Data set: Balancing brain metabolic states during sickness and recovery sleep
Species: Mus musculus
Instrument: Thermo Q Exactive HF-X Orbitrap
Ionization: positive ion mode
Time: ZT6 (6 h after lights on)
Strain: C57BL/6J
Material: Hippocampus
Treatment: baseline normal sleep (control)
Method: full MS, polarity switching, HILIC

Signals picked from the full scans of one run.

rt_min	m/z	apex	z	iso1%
13.23	114.0662	2.2e6	-	-
13.23	232.1654	3.5e5	-	-
13.25	135.1015	3.1e6	-	-
13.25	98.9841	1.7e6	-	-
13.25	176.9899	8.5e5	-	-
13.27	352.9881	3.2e5	-	-
13.29	128.1069	2.1e6	-	-
13.29	194.0192	3.1e5	-	-
13.31	124.0869	1.9e6	-	-
13.31	276.1955	6.5e5	-	-
13.33	904.7702	8.9e5	-	-
13.33	193.9927	3.7e5	-	-
13.36	176.9911	7.1e5	-	-
13.38	98.9841	1.5e6	-	-
13.40	176.9522	8.3e5	-	-
13.40	212.0700	3.5e5	-	-
13.40	193.9759	3.0e5	-	-
13.40	352.8815	2.9e5	-	-
13.48	194.0844	4.0e6	-	-
13.48	135.1015	3.1e6	-	-
13.48	84.0807	1.8e6	-	-
13.48	212.0901	5.1e5	-	-
13.48	850.9673	4.4e5	-	-
13.50	499.0400	2.1e6	1	10
13.50	675.0038	9.3e5	1	10
13.50	176.9898	8.2e5	-	-
13.50	119.0855	4.1e5	-	-
13.50	683.0178	3.0e5	-	-
13.50	352.9883	2.6e5	-	-
13.51	130.0862	4.1e6	1	6
13.51	137.1034	1.3e6	-	-
13.51	90.0945	6.9e5	-	-
13.51	323.0763	5.5e5	-	-
13.51	194.0192	2.8e5	-	-
13.53	155.1269	4.2e6	-	-
13.53	171.1128	2.9e6	-	-
13.55	507.0545	7.7e5	-	-
13.55	212.1009	4.9e5	-	-
13.57	352.9467	3.9e5	-	-
13.59	104.0705	5.7e6	-	-
13.59	122.0811	3.3e6	-	-
13.61	194.0844	4.3e6	-	-
13.63	98.9841	1.6e6	-	-
13.63	176.9668	9.9e5	-	-
13.63	176.9520	9.0e5	-	-
13.63	212.0699	3.8e5	-	-
13.64	352.8807	2.5e5	-	-
13.68	122.0811	2.7e6	-	-
13.68	352.9230	4.4e5	-	-
13.68	130.5895	4.1e5	-	-
13.70	768.7973	1.3e6	-	-
13.70	274.9590	1.3e6	-	-
13.70	944.7613	4.7e5	-	-
13.70	260.1715	3.0e5	-	-
13.70	673.7950	2.5e5	-	-
13.72	592.8336	3.0e6	-	-
13.72	433.8963	2.7e6	-	-
13.72	176.9669	9.3e5	-	-
13.72	193.9929	4.0e5	-	-
13.72	609.8599	4.0e5	-	-
13.74	122.0762	2.9e5	-	-
13.76	434.8914	4.3e5	-	-
13.76	176.9814	2.7e5	-	-
13.78	417.8649	1.4e6	-	-
13.79	122.0811	2.7e6	-	-
13.79	593.8283	4.2e5	-	-
13.81	496.8359	4.5e5	-	-
13.81	339.9030	2.8e5	-	-
13.83	513.8626	3.2e6	-	-
13.83	354.9252	1.3e6	-	-
13.83	848.7634	9.4e5	-	-
13.83	689.8262	9.0e5	-	-
13.83	176.9902	7.6e5	-	-
13.83	672.7997	6.9e5	-	-
13.85	160.0756	1.6e6	1	13
13.85	177.1021	5.8e5	-	-
13.87	124.0968	2.4e6	1	5
13.89	152.1281	1.7e6	-	-
13.91	104.0705	4.8e6	-	-
13.94	194.0844	3.7e6	-	-
13.94	184.1238	1.1e6	-	-
13.94	184.1302	4.5e5	-	-
13.94	176.1160	4.4e5	-	-
13.94	352.9473	4.4e5	-	-
13.94	176.9914	4.3e5	-	-
13.94	130.0974	3.2e5	-	-
13.94	186.1332	2.9e5	-	-
13.96	114.0662	2.3e6	-	-
13.96	352.8808	2.8e5	-	-
13.98	104.0705	5.1e6	-	-
13.98	217.1070	3.2e6	-	-
13.98	212.0700	3.4e5	-	-
13.98	193.9759	2.6e5	-	-
14.00	135.1015	3.0e6	-	-
14.04	130.0498	2.0e6	-	-
14.06	98.9841	1.6e6	-	-
14.08	104.0705	5.3e6	-	-
14.08	194.0844	4.5e6	-	-
14.08	122.0811	3.1e6	-	-
14.08	132.1018	2.6e6	-	-
14.08	128.1069	1.8e6	-	-
14.09	189.1344	2.5e5	-	-
14.11	212.0892	4.5e5	-	-
14.13	352.9223	5.6e5	-	-
14.13	705.8655	3.0e5	-	-
14.17	176.9520	7.5e5	-	-
14.17	212.0699	3.1e5	-	-
14.17	352.8810	2.8e5	-	-
14.17	193.9765	2.6e5	-	-
14.19	104.0705	4.9e6	-	-
14.21	128.1069	1.7e6	-	-
14.21	98.9841	1.6e6	-	-
14.23	212.0984	9.0e5	-	-
14.23	176.9768	8.3e5	-	-
14.23	194.0008	7.5e5	-	-
14.23	194.0044	3.3e5	-	-
14.24	217.9976	5.2e6	-	-
14.24	176.9896	7.4e5	-	-
14.26	124.0869	1.5e6	-	-
14.28	352.9883	2.8e5	-	-
14.30	104.0705	4.9e6	-	-
14.30	124.0968	2.5e6	-	-
14.30	98.9841	1.5e6	-	-
14.30	176.9668	1.0e6	-	-
14.30	212.0894	4.9e5	-	-
14.30	193.9928	4.0e5	-	-
14.32	176.9527	7.3e5	-	-
14.34	86.0600	1.2e6	-	-
14.34	352.8798	2.9e5	-	-
14.38	176.9511	7.0e5	-	-
14.38	176.9896	6.8e5	-	-
14.39	728.8062	8.9e5	-	-
14.39	352.9478	4.6e5	-	-
14.41	132.1018	2.5e6	-	-
14.43	135.1015	3.1e6	-	-
14.45	212.0699	3.3e5	-	-
14.45	193.9758	2.7e5	-	-
14.49	176.9890	6.2e5	-	-
14.52	176.9901	7.4e5	-	-
14.52	193.9928	3.8e5	-	-
14.54	212.0893	4.4e5	-	-
14.56	98.9841	1.6e6	-	-
14.56	176.9674	8.4e5	-	-
14.56	176.9666	8.2e5	-	-
14.56	352.9222	5.2e5	-	-
14.56	193.9926	3.5e5	-	-
14.58	130.0498	1.9e6	-	-
14.58	352.9229	5.3e5	-	-
14.60	352.8804	3.1e5	-	-
14.60	193.9753	2.9e5	-	-
14.66	122.0811	2.9e6	-	-
14.66	130.0498	2.0e6	-	-
14.66	902.8077	2.8e5	-	-
14.67	352.9471	4.7e5	-	-
14.69	104.0705	5.1e6	-	-
14.69	217.9976	4.5e6	-	-
14.69	171.1127	2.7e6	-	-
14.69	124.0869	1.5e6	-	-
14.69	212.0895	4.4e5	-	-
14.71	212.0702	3.4e5	-	-
14.77	352.9869	3.3e5	-	-
14.79	236.9377	3.7e5	-	-
14.84	130.0498	1.9e6	-	-
14.88	135.1015	2.8e6	-	-
14.92	176.9669	9.0e5	-	-
14.92	352.9235	5.2e5	-	-
14.92	212.0895	4.8e5	-	-
14.92	193.9932	3.4e5	-	-
14.94	98.9841	1.5e6	-	-
14.94	212.0710	3.3e5	-	-
14.96	176.9666	8.1e5	-	-
14.96	176.9522	7.3e5	-	-
14.99	217.9977	5.1e6	-	-
14.99	104.0705	4.9e6	-	-
14.99	194.0844	4.4e6	-	-
14.99	132.1019	2.4e6	-	-
15.01	536.8842	6.4e5	-	-
15.03	122.0811	2.9e6	-	-
15.03	212.1009	4.9e5	-	-
15.03	352.9476	4.5e5	-	-
15.05	176.9757	9.3e5	-	-
15.09	124.0869	1.4e6	-	-
15.09	212.0981	9.7e5	-	-
15.09	194.0005	7.3e5	1	9
15.09	212.1024	3.7e5	-	-
15.09	194.0041	3.0e5	-	-
15.11	352.9870	3.2e5	-	-
15.12	217.1069	2.8e6	-	-
15.12	411.9173	3.8e5	-	-
15.14	135.1015	2.6e6	-	-
15.14	193.9928	3.3e5	-	-
15.16	124.0968	2.5e6	-	-
15.16	176.9527	7.7e5	-	-
15.18	176.9675	8.1e5	-	-
15.18	193.9758	2.7e5	-	-
15.20	176.9770	4.1e5	-	-
15.22	217.9976	4.7e6	-	-
15.22	132.1018	2.5e6	-	-
15.22	176.9900	7.9e5	-	-
15.22	176.9511	5.8e5	-	-
